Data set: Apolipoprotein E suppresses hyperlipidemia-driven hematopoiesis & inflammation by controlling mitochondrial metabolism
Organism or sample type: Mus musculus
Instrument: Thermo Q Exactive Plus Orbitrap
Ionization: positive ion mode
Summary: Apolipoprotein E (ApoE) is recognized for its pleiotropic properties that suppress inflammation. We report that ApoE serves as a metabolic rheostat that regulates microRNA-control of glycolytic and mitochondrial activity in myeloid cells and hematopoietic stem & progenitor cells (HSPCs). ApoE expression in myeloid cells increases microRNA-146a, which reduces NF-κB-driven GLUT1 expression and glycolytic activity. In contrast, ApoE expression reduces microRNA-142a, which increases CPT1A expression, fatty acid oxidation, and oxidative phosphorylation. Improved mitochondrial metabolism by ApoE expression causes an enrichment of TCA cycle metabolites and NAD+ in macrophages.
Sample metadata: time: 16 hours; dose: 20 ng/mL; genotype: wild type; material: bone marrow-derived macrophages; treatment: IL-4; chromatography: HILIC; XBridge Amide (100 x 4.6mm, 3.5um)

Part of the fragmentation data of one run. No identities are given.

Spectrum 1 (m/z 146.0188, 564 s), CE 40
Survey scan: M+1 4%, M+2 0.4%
(54.568, 78); (62.702, 67); (69.493, 85); (73.398, 80); (104.992, 999); (116.376, 87)

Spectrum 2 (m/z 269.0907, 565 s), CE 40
(104.992, 999)

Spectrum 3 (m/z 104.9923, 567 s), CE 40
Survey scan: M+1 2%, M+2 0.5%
(64.016, 999); (87.997, 614)

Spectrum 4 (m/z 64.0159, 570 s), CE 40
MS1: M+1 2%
(52.561, 914); (54.723, 904); (57.965, 999); (62.345, 994)

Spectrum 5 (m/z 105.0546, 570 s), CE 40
(64.016, 999); (77.141, 379); (79.481, 404); (90.533, 462)

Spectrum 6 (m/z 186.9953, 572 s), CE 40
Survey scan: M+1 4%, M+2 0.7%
(68.015, 40); (77.436, 48); (85.779, 42); (88.853, 37); (104.992, 999); (109.246, 38); (109.952, 39); (125.315, 38); (141.413, 39); (142.625, 39)

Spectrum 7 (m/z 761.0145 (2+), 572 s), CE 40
(104.992, 572); (186.995, 999); (268.999, 315)

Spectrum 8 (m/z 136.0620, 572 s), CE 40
(91.054, 83); (103.108, 81); (136.062, 999)

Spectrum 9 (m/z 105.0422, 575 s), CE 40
(53.083, 374); (59.526, 361); (62.818, 370); (64.016, 999); (64.269, 401); (64.611, 360); (64.814, 442); (66.310, 379); (83.534, 490); (91.598, 378)

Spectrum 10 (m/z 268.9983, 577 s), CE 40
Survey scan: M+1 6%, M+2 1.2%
(104.992, 999)

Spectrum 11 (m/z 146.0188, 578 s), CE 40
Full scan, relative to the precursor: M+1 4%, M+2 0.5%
(51.339, 58); (104.992, 999); (132.223, 81)

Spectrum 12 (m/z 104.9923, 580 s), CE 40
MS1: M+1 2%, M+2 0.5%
(66.205, 899); (91.552, 999); (97.160, 926)

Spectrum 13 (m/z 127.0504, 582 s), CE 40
(66.702, 997); (90.661, 885); (96.848, 999); (98.203, 977)

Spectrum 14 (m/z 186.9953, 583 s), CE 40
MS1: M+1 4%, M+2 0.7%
(54.412, 37); (55.577, 32); (60.850, 34); (63.897, 32); (66.323, 35); (80.699, 40); (101.425, 34); (104.992, 999); (112.315, 34); (142.062, 49)

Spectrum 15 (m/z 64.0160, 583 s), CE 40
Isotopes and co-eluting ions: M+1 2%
(51.274, 999); (54.613, 848)

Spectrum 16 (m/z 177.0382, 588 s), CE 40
(62.982, 38); (86.993, 80); (134.019, 153); (135.022, 189); (136.048, 999); (159.033, 38)

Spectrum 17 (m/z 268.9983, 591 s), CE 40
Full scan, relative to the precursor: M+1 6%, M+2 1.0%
(104.992, 999)

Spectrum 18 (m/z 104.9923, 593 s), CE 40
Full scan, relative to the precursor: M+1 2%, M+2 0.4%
(54.514, 530); (58.014, 547); (61.569, 594); (64.016, 999); (66.027, 518); (89.713, 562)

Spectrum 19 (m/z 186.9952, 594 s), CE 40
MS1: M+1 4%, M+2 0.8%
(55.876, 28); (58.611, 29); (60.148, 31); (60.335, 30); (104.992, 999); (111.783, 32); (183.107, 38)

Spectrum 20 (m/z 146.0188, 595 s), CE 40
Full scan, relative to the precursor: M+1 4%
(51.130, 59); (65.451, 73); (67.192, 69); (83.711, 67); (91.850, 134); (94.796, 63); (104.992, 999); (115.906, 65)

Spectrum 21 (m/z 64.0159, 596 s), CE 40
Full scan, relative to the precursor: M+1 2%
(55.019, 999)

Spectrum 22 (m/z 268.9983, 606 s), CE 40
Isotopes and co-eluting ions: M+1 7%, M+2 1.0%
(104.992, 999)

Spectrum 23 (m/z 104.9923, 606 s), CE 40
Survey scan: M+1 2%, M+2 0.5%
(50.138, 715); (53.263, 800); (53.388, 814); (61.268, 852); (90.827, 999)

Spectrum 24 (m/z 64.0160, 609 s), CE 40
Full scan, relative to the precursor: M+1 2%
(52.805, 756); (53.674, 746); (53.821, 756); (55.308, 789); (55.723, 999); (56.447, 801); (58.058, 727); (59.684, 779); (61.482, 811); (61.782, 779)

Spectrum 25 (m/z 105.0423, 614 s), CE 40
(55.872, 840); (67.471, 907); (87.300, 999)

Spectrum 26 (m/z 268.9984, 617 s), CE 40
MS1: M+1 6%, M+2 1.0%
(104.992, 999)

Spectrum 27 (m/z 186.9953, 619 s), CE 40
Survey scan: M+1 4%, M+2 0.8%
(104.992, 999); (119.838, 36); (120.667, 35); (132.669, 35)

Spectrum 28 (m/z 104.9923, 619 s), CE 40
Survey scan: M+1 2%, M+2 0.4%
(57.627, 578); (57.816, 779); (64.016, 999); (69.611, 702); (79.794, 607)

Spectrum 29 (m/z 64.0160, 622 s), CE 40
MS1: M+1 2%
(53.708, 999); (57.852, 946)

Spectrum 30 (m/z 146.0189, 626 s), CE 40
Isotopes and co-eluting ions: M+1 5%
(57.978, 64); (87.044, 72); (91.961, 82); (104.992, 999)
